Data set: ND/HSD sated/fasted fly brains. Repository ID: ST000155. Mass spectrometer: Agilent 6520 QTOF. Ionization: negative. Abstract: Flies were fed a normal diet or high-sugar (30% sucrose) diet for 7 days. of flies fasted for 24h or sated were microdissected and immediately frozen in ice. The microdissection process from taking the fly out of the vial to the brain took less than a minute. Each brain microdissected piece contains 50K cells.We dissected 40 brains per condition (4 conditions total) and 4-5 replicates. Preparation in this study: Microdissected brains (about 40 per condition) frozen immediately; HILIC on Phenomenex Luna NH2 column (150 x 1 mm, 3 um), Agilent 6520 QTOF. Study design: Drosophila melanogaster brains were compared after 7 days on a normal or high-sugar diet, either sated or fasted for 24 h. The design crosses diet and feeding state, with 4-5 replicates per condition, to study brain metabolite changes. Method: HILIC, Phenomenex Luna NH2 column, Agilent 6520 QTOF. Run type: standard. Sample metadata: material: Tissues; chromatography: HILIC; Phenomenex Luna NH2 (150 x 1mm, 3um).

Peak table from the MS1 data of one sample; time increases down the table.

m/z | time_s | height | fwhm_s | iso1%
479.973 | 1438 | 8.3e2 | 13 | -
291.086 | 1438 | 8.1e2 | 10 | -
521.983 | 1438 | 7.9e2 | 52 | -
260.918 | 1438 | 7.5e2 | 17 | -
776.105 | 1438 | 5.6e2 | 14 | -
580.814 | 1438 | 5.5e2 | 17 | -
596.786 | 1438 | 5.2e2 | 8 | -
431.835 | 1439 | 1.2e3 | 107 | -
252.924 | 1439 | 9.7e2 | 45 | -
291.081 | 1439 | 8.8e2 | 8 | -
134.048 | 1439 | 8.7e2 | 6 | -
511.519 | 1439 | 8.6e2 | 12 | -
344.002 | 1439 | 8.2e2 | 7 | -
330.995 | 1439 | 6.2e2 | 40 | -
152.934 | 1439 | 5.7e2 | 23 | -
134.934 | 1439 | 5.0e2 | 5 | -
832.070 | 1439 | 4.8e2 | 12 | -
846.073 | 1440 | 9.8e2 | 13 | -
830.099 | 1440 | 6.0e2 | 11 | -
271.880 | 1440 | 5.5e2 | 13 | -
253.019 | 1441 | 9.3e2 | 35 | -
168.961 | 1441 | 8.7e2 | 9 | -
553.820 | 1441 | 7.0e2 | 8 | -
212.911 | 1442 | 1.2e3 | 5 | -
533.813 | 1442 | 1.1e3 | 27 | -
314.893 | 1442 | 6.8e2 | 14 | -
450.832 | 1442 | 5.2e2 | 15 | -
414.546 | 1443 | 5.2e2 | 17 | -
174.057 | 1443 | 5.1e2 | 6 | -
630.788 | 1444 | 6.1e2 | 6 | -
313.899 | 1444 | 5.0e2 | 9 | -
338.985 | 1445 | 7.0e2 | 15 | -
596.773 | 1445 | 6.9e2 | 11 | -
168.964 | 1445 | 6.0e2 | 25 | -
579.816 | 1445 | 5.5e2 | 37 | -
318.887 | 1447 | 8.1e2 | 49 | -
115.076 | 1447 | 7.1e2 | 10 | -
209.067 | 1447 | 5.0e2 | 23 | -
807.992 | 1448 | 6.2e2 | 13 | -
339.898 | 1448 | 5.9e2 | 23 | -
176.941 | 1448 | 5.6e2 | 7 | -
614.786 | 1448 | 5.1e2 | 14 | -
455.835 | 1450 | 7.2e2 | 76 | -
630.772 | 1451 | 4.8e2 | 6 | -
374.855 | 1452 | 8.0e2 | 28 | -
408.880 | 1452 | 6.1e2 | 10 | -
373.866 | 1452 | 5.9e2 | 16 | -
275.884 | 1452 | 5.2e2 | 6 | -
350.852 | 1452 | 4.9e2 | 27 | -
167.023 | 1453 | 6.6e2 | 13 | -
314.885 | 1453 | 6.5e2 | 10 | -
1062.021 | 1453 | 4.8e2 | 71 | -
312.980 | 1454 | 8.5e2 | 36 | -
440.876 | 1454 | 7.7e2 | 15 | -
233.062 | 1454 | 6.7e2 | 18 | -
348.857 | 1454 | 5.4e2 | 7 | -
193.051 | 1454 | 5.4e2 | 7 | -
352.995 | 1455 | 7.9e2 | 7 | -
345.012 | 1455 | 7.0e2 | 25 | -
338.981 | 1455 | 6.3e2 | 11 | -
596.775 | 1455 | 5.7e2 | 8 | -
152.929 | 1455 | 5.4e2 | 8 | -
175.956 | 1455 | 4.7e2 | 13 | -
285.048 | 1456 | 1.1e3 | 21 | -
365.887 | 1456 | 6.2e2 | 26 | -
141.015 | 1456 | 4.8e2 | 6 | -
318.892 | 1457 | 7.6e2 | 7 | -
254.908 | 1457 | 5.3e2 | 14 | -
212.912 | 1458 | 1.0e3 | 7 | -
285.097 | 1458 | 6.6e2 | 29 | -
348.862 | 1458 | 6.1e2 | 14 | -
455.829 | 1458 | 6.1e2 | 14 | -
330.847 | 1459 | 9.2e2 | 23 | -
313.894 | 1459 | 7.5e2 | 8 | -
613.785 | 1459 | 6.5e2 | 55 | -
440.870 | 1459 | 5.8e2 | 8 | -
312.984 | 1460 | 6.9e2 | 13 | -
212.915 | 1461 | 1.2e3 | 28 | -
734.769 | 1461 | 5.0e2 | 23 | -
390.867 | 1462 | 7.4e2 | 21 | -
248.974 | 1462 | 6.5e2 | 21 | -
807.992 | 1462 | 5.5e2 | 25 | -
518.850 | 1463 | 8.8e2 | 100 | -
1031.980 | 1463 | 5.6e2 | 36 | -
533.815 | 1464 | 1.1e3 | 12 | -
343.996 | 1465 | 6.1e2 | 10 | -
260.919 | 1466 | 6.7e2 | 52 | -
455.838 | 1466 | 4.9e2 | 6 | -
339.894 | 1466 | 4.8e2 | 15 | -
116.964 | 1468 | 1.2e3 | 9 | -
492.800 | 1468 | 1.0e3 | 68 | -
426.026 | 1468 | 7.5e2 | 8 | -
177.042 | 1468 | 6.1e2 | 11 | -
295.891 | 1468 | 5.3e2 | 11 | -
329.030 | 1468 | 5.0e2 | 5 | -
432.832 | 1469 | 1.3e3 | 98 | -
807.982 | 1469 | 6.4e2 | 11 | -
330.899 | 1470 | 8.8e2 | 11 | -
595.776 | 1471 | 7.4e2 | 104 | -
500.841 | 1471 | 6.4e2 | 6 | -
253.021 | 1473 | 8.4e2 | 8 | -
553.810 | 1473 | 6.8e2 | 10 | -
290.905 | 1473 | 5.8e2 | 15 | -
638.783 | 1473 | 5.4e2 | 76 | -
413.877 | 1474 | 7.1e2 | 16 | -
174.057 | 1474 | 5.4e2 | 13 | -
596.788 | 1474 | 5.3e2 | 7 | -
373.864 | 1475 | 6.5e2 | 19 | -
390.867 | 1475 | 5.6e2 | 8 | -
209.935 | 1476 | 7.0e2 | 52 | -
168.961 | 1476 | 5.3e2 | 9 | -
537.805 | 1476 | 4.8e2 | 87 | -
168.965 | 1477 | 5.9e2 | 7 | -
257.927 | 1481 | 8.8e2 | 15 | -
408.823 | 1481 | 4.8e2 | 9 | -
578.818 | 1482 | 8.4e2 | 17 | -
983.997 | 1482 | 7.5e2 | 47 | -
339.896 | 1483 | 4.7e2 | 19 | -
177.041 | 1484 | 6.7e2 | 8 | -
630.784 | 1484 | 6.5e2 | 7 | -
330.845 | 1485 | 7.9e2 | 6 | -
252.923 | 1485 | 7.7e2 | 49 | -
442.867 | 1486 | 1.0e3 | 92 | -
318.892 | 1486 | 7.6e2 | 6 | -
365.888 | 1486 | 5.6e2 | 30 | -
390.958 | 1486 | 4.8e2 | 15 | -
272.881 | 1487 | 1.2e3 | 57 | -
431.834 | 1487 | 1.2e3 | 37 | -
285.046 | 1487 | 1.0e3 | 22 | -
253.019 | 1487 | 8.4e2 | 7 | -
690.759 | 1487 | 5.1e2 | 51 | -
283.263 | 1487 | 5.1e2 | 12 | -
339.894 | 1487 | 4.9e2 | 27 | -
577.819 | 1487 | 4.9e2 | 59 | -
348.859 | 1488 | 9.2e2 | 16 | -
628.744 | 1488 | 9.0e2 | 31 | -
672.749 | 1488 | 7.6e2 | 27 | -
276.879 | 1488 | 5.9e2 | 28 | -
579.813 | 1488 | 5.7e2 | 24 | -
580.810 | 1488 | 5.1e2 | 26 | -
197.038 | 1489 | 1.3e3 | 52 | -
491.800 | 1489 | 1.1e3 | 131 | -
413.870 | 1489 | 8.8e2 | 26 | -
295.888 | 1489 | 8.1e2 | 31 | -
553.814 | 1489 | 7.8e2 | 40 | -
440.873 | 1489 | 7.5e2 | 30 | 46
614.781 | 1489 | 6.5e2 | 9 | -
350.855 | 1489 | 6.3e2 | 50 | -
348.911 | 1489 | 5.7e2 | 8 | -
494.938 | 1489 | 5.6e2 | 24 | -
293.045 | 1489 | 5.4e2 | 8 | -
416.954 | 1489 | 5.1e2 | 10 | -
330.904 | 1490 | 1.2e3 | 11 | -
457.830 | 1490 | 1.0e3 | 35 | -
150.939 | 1490 | 1.0e3 | 37 | -
390.865 | 1490 | 7.8e2 | 26 | -
171.139 | 1490 | 7.2e2 | 40 | -
708.774 | 1490 | 7.0e2 | 11 | -
613.784 | 1490 | 6.5e2 | 66 | -
338.987 | 1490 | 6.0e2 | 10 | -
458.831 | 1491 | 9.9e2 | 18 | -
208.070 | 1491 | 8.6e2 | 53 | -
554.814 | 1491 | 8.3e2 | 49 | -
318.885 | 1491 | 8.2e2 | 6 | -
455.834 | 1491 | 7.2e2 | 32 | -
165.134 | 1491 | 7.2e2 | 12 | -
94.981 | 1491 | 6.8e2 | 24 | -
596.780 | 1491 | 6.7e2 | 30 | -
235.918 | 1491 | 6.5e2 | 11 | -
352.987 | 1491 | 6.2e2 | 14 | -
196.992 | 1491 | 5.7e2 | 17 | -
211.919 | 1491 | 5.3e2 | 10 | -
605.996 | 1491 | 4.8e2 | 13 | -
168.963 | 1492 | 8.5e2 | 33 | -
174.062 | 1492 | 6.6e2 | 8 | -
248.971 | 1492 | 5.6e2 | 18 | -
629.742 | 1492 | 5.6e2 | 5 | -
290.909 | 1492 | 5.5e2 | 17 | -
257.925 | 1493 | 1.2e3 | 201 | -
270.930 | 1495 | 1.1e3 | 19 | -
477.838 | 1495 | 9.2e2 | 38 | -
254.907 | 1495 | 6.2e2 | 20 | -
520.844 | 1495 | 5.4e2 | 27 | -
283.264 | 1496 | 6.3e2 | 15 | -
313.895 | 1496 | 5.8e2 | 11 | -
426.025 | 1496 | 5.2e2 | 20 | -
458.827 | 1497 | 7.2e2 | 11 | -
289.909 | 1497 | 6.4e2 | 44 | -
533.811 | 1498 | 1.2e3 | 35 | -
287.909 | 1498 | 1.1e3 | 12 | -
408.822 | 1498 | 6.2e2 | 11 | -
167.023 | 1498 | 5.5e2 | 16 | -
138.937 | 1499 | 1.1e3 | 37 | -
275.878 | 1501 | 1.0e3 | 13 | -
152.933 | 1501 | 5.9e2 | 13 | -
494.933 | 1501 | 4.9e2 | 6 | -
630.786 | 1502 | 7.2e2 | 34 | 45
193.056 | 1502 | 5.9e2 | 9 | -
440.868 | 1502 | 5.5e2 | 10 | -
272.885 | 1503 | 1.1e3 | 12 | -
373.863 | 1503 | 5.6e2 | 12 | -
519.849 | 1503 | 5.1e2 | 5 | -
551.783 | 1504 | 6.7e2 | 7 | -
399.859 | 1504 | 5.0e2 | 15 | -
138.938 | 1505 | 1.1e3 | 12 | -
416.872 | 1505 | 6.7e2 | 28 | -
329.026 | 1505 | 5.1e2 | 9 | -
285.049 | 1506 | 1.1e3 | 19 | -
259.921 | 1506 | 8.7e2 | 29 | -
374.858 | 1506 | 7.6e2 | 26 | -
193.052 | 1506 | 5.8e2 | 22 | -
313.898 | 1506 | 4.9e2 | 5 | -
174.059 | 1507 | 5.8e2 | 32 | -
168.966 | 1507 | 5.5e2 | 8 | -
176.936 | 1507 | 5.3e2 | 15 | -
312.985 | 1508 | 9.0e2 | 7 | -
628.746 | 1508 | 8.5e2 | 37 | -
458.833 | 1508 | 7.1e2 | 19 | -
408.880 | 1508 | 6.5e2 | 9 | -
356.852 | 1508 | 4.8e2 | 9 | -
143.108 | 1509 | 8.9e2 | 32 | -
233.061 | 1509 | 6.3e2 | 9 | -
330.901 | 1510 | 1.2e3 | 34 | -
457.832 | 1510 | 8.4e2 | 28 | -
578.815 | 1511 | 1.0e3 | 143 | -
415.870 | 1511 | 7.2e2 | 11 | -
413.824 | 1512 | 1.2e3 | 23 | -
272.884 | 1512 | 8.9e2 | 10 | -
290.906 | 1512 | 4.9e2 | 17 | -
275.880 | 1514 | 8.0e2 | 17 | -
177.038 | 1514 | 5.6e2 | 15 | -
426.021 | 1515 | 5.5e2 | 12 | -
807.991 | 1515 | 5.3e2 | 30 | -
329.027 | 1516 | 6.1e2 | 18 | -
983.996 | 1516 | 5.9e2 | 8 | -
152.931 | 1516 | 5.1e2 | 36 | -
614.785 | 1516 | 5.0e2 | 25 | -
272.881 | 1517 | 9.9e2 | 12 | -
259.921 | 1517 | 6.7e2 | 14 | -
275.102 | 1517 | 5.9e2 | 10 | -
452.820 | 1517 | 4.7e2 | 12 | -
287.910 | 1518 | 1.1e3 | 17 | -
881.024 | 1518 | 5.7e2 | 62 | -
399.864 | 1518 | 5.3e2 | 11 | -
283.268 | 1518 | 5.1e2 | 11 | -
413.872 | 1519 | 9.7e2 | 11 | -
968.003 | 1519 | 8.8e2 | 97 | -
330.996 | 1519 | 5.3e2 | 13 | -
455.831 | 1520 | 8.4e2 | 33 | -
295.888 | 1520 | 8.2e2 | 9 | -
211.918 | 1520 | 4.8e2 | 7 | -
157.121 | 1521 | 7.2e2 | 10 | -
313.893 | 1521 | 6.3e2 | 11 | -
390.811 | 1521 | 4.8e2 | 13 | -
348.861 | 1522 | 1.1e3 | 20 | -
209.934 | 1522 | 6.9e2 | 39 | -
450.832 | 1522 | 4.7e2 | 10 | -
1062.018 | 1523 | 5.0e2 | 53 | -
312.981 | 1524 | 1.0e3 | 39 | -
553.821 | 1524 | 6.5e2 | 8 | -
253.020 | 1525 | 9.2e2 | 20 | -
345.011 | 1526 | 5.7e2 | 44 | -
416.962 | 1526 | 4.8e2 | 21 | -
289.909 | 1527 | 4.9e2 | 6 | -
656.789 | 1528 | 7.1e2 | 28 | -
508.812 | 1528 | 6.9e2 | 139 | -
455.838 | 1528 | 5.3e2 | 10 | -
628.746 | 1529 | 1.0e3 | 115 | 41
983.993 | 1529 | 7.7e2 | 11 | -
167.024 | 1529 | 6.0e2 | 13 | -
956.975 | 1530 | 1.1e3 | 68 | -
551.776 | 1531 | 6.8e2 | 9 | -
276.877 | 1531 | 6.1e2 | 9 | -
638.785 | 1531 | 6.0e2 | 25 | -
450.831 | 1531 | 5.4e2 | 9 | -
285.098 | 1532 | 7.9e2 | 12 | -
442.018 | 1532 | 6.4e2 | 40 | -
348.904 | 1532 | 6.1e2 | 8 | -
593.779 | 1532 | 4.8e2 | 17 | -
295.890 | 1533 | 6.5e2 | 10 | -
175.955 | 1533 | 5.8e2 | 59 | -
272.882 | 1534 | 1.2e3 | 30 | -
196.992 | 1534 | 5.2e2 | 7 | -
399.862 | 1534 | 4.9e2 | 47 | -
491.801 | 1535 | 1.3e3 | 62 | -
285.048 | 1535 | 1.1e3 | 14 | -
150.939 | 1535 | 9.0e2 | 24 | -
415.873 | 1535 | 8.8e2 | 36 | -
275.879 | 1535 | 8.1e2 | 22 | -
518.844 | 1535 | 6.9e2 | 14 | -
235.922 | 1535 | 6.0e2 | 10 | -
289.906 | 1535 | 5.5e2 | 16 | -
117.001 | 1535 | 4.8e2 | 7 | -
997.014 | 1535 | 4.8e2 | 97 | -
374.856 | 1536 | 8.4e2 | 31 | -
672.750 | 1536 | 7.2e2 | 23 | -
330.994 | 1536 | 5.8e2 | 12 | -
313.900 | 1536 | 5.8e2 | 13 | -
983.998 | 1537 | 7.4e2 | 26 | -
275.883 | 1537 | 6.9e2 | 6 | -
656.797 | 1537 | 5.0e2 | 6 | -
318.886 | 1538 | 1.0e3 | 39 | -
630.790 | 1538 | 8.4e2 | 11 | -
195.036 | 1538 | 6.2e2 | 18 | -
176.939 | 1538 | 6.0e2 | 18 | -
352.992 | 1538 | 5.3e2 | 7 | -
458.829 | 1539 | 8.9e2 | 28 | -
706.993 | 1539 | 5.2e2 | 28 | -
482.962 | 1540 | 8.7e2 | 17 | -
690.767 | 1541 | 6.1e2 | 13 | -
167.026 | 1541 | 5.9e2 | 12 | -
285.102 | 1541 | 5.9e2 | 10 | -
577.818 | 1541 | 5.5e2 | 41 | -
290.905 | 1541 | 5.3e2 | 12 | -
94.981 | 1542 | 7.1e2 | 28 | -
235.919 | 1542 | 6.1e2 | 7 | -
350.853 | 1542 | 5.8e2 | 35 | -
1062.021 | 1542 | 4.9e2 | 18 | -
373.864 | 1543 | 7.1e2 | 55 | -
345.015 | 1543 | 6.5e2 | 7 | -
881.021 | 1543 | 5.9e2 | 26 | -
468.847 | 1543 | 5.3e2 | 5 | -
330.903 | 1544 | 1.1e3 | 7 | -
408.820 | 1544 | 6.2e2 | 14 | -
413.824 | 1545 | 1.2e3 | 6 | -
374.852 | 1545 | 8.9e2 | 6 | -
442.869 | 1546 | 8.4e2 | 13 | -
426.023 | 1546 | 6.0e2 | 18 | -
457.827 | 1547 | 9.5e2 | 15 | -
293.045 | 1547 | 5.2e2 | 22 | -
596.776 | 1548 | 6.4e2 | 8 | -
314.892 | 1548 | 6.0e2 | 35 | -
271.879 | 1548 | 5.6e2 | 28 | -
551.775 | 1549 | 7.8e2 | 9 | -
235.924 | 1549 | 7.2e2 | 16 | -
537.810 | 1549 | 5.6e2 | 32 | -
253.019 | 1550 | 1.2e3 | 20 | -
259.919 | 1550 | 8.7e2 | 17 | -
285.096 | 1550 | 6.7e2 | 14 | -
247.041 | 1551 | 5.8e2 | 9 | -
138.935 | 1552 | 1.1e3 | 74 | -
442.864 | 1552 | 9.6e2 | 26 | -
390.864 | 1552 | 6.8e2 | 45 | -
330.993 | 1552 | 6.2e2 | 18 | -
306.078 | 1552 | 6.0e2 | 30 | -
629.745 | 1553 | 6.7e2 | 16 | -
352.992 | 1553 | 5.6e2 | 10 | -
197.039 | 1554 | 1.1e3 | 89 | -
285.045 | 1554 | 8.5e2 | 8 | -
350.857 | 1554 | 6.0e2 | 7 | -
215.914 | 1554 | 5.7e2 | 39 | -
313.899 | 1554 | 5.3e2 | 6 | -
168.962 | 1557 | 9.7e2 | 20 | -
312.985 | 1558 | 8.9e2 | 10 | -
116.963 | 1558 | 8.7e2 | 45 | -
167.025 | 1558 | 7.4e2 | 9 | -
192.070 | 1558 | 5.1e2 | 9 | -
177.041 | 1559 | 7.5e2 | 19 | -
188.902 | 1559 | 4.9e2 | 16 | -
491.801 | 1560 | 1.2e3 | 76 | -
656.794 | 1560 | 6.9e2 | 23 | -
365.889 | 1560 | 6.6e2 | 35 | -
629.755 | 1560 | 5.3e2 | 9 | -
491.803 | 1561 | 1.2e3 | 22 | -
457.832 | 1561 | 9.9e2 | 73 | -
508.815 | 1561 | 5.6e2 | 20 | -
253.022 | 1562 | 9.9e2 | 10 | -
295.888 | 1562 | 7.9e2 | 58 | -
355.853 | 1562 | 5.7e2 | 14 | -
290.907 | 1562 | 5.5e2 | 33 | -
152.933 | 1563 | 7.6e2 | 8 | -
275.883 | 1563 | 7.6e2 | 12 | -
881.028 | 1563 | 5.0e2 | 62 | -
630.780 | 1564 | 6.6e2 | 37 | -
260.918 | 1564 | 5.7e2 | 33 | -
983.989 | 1564 | 5.3e2 | 10 | -
312.982 | 1565 | 8.9e2 | 29 | -
984.000 | 1565 | 7.2e2 | 44 | -
195.037 | 1565 | 5.1e2 | 7 | -
175.956 | 1566 | 6.7e2 | 33 | -
596.786 | 1566 | 5.9e2 | 23 | -
958.967 | 1566 | 4.8e2 | 10 | -
275.880 | 1567 | 8.5e2 | 32 | -
289.910 | 1567 | 7.2e2 | 29 | -
493.800 | 1567 | 4.8e2 | 33 | -
150.939 | 1568 | 9.4e2 | 22 | -
554.814 | 1568 | 8.1e2 | 36 | -
345.013 | 1568 | 5.4e2 | 27 | -
1042.048 | 1568 | 4.9e2 | 7 | -
276.878 | 1569 | 6.4e2 | 60 | -
613.786 | 1569 | 5.7e2 | 7 | -
614.784 | 1569 | 5.6e2 | 53 | -
350.852 | 1569 | 5.4e2 | 15 | -
416.960 | 1569 | 4.7e2 | 5 | -
270.932 | 1570 | 1.1e3 | 18 | -
314.893 | 1570 | 7.4e2 | 34 | -
211.920 | 1570 | 6.1e2 | 20 | -
638.779 | 1570 | 4.9e2 | 36 | -
155.061 | 1571 | 1.1e3 | 145 | -
306.076 | 1571 | 5.5e2 | 15 | -
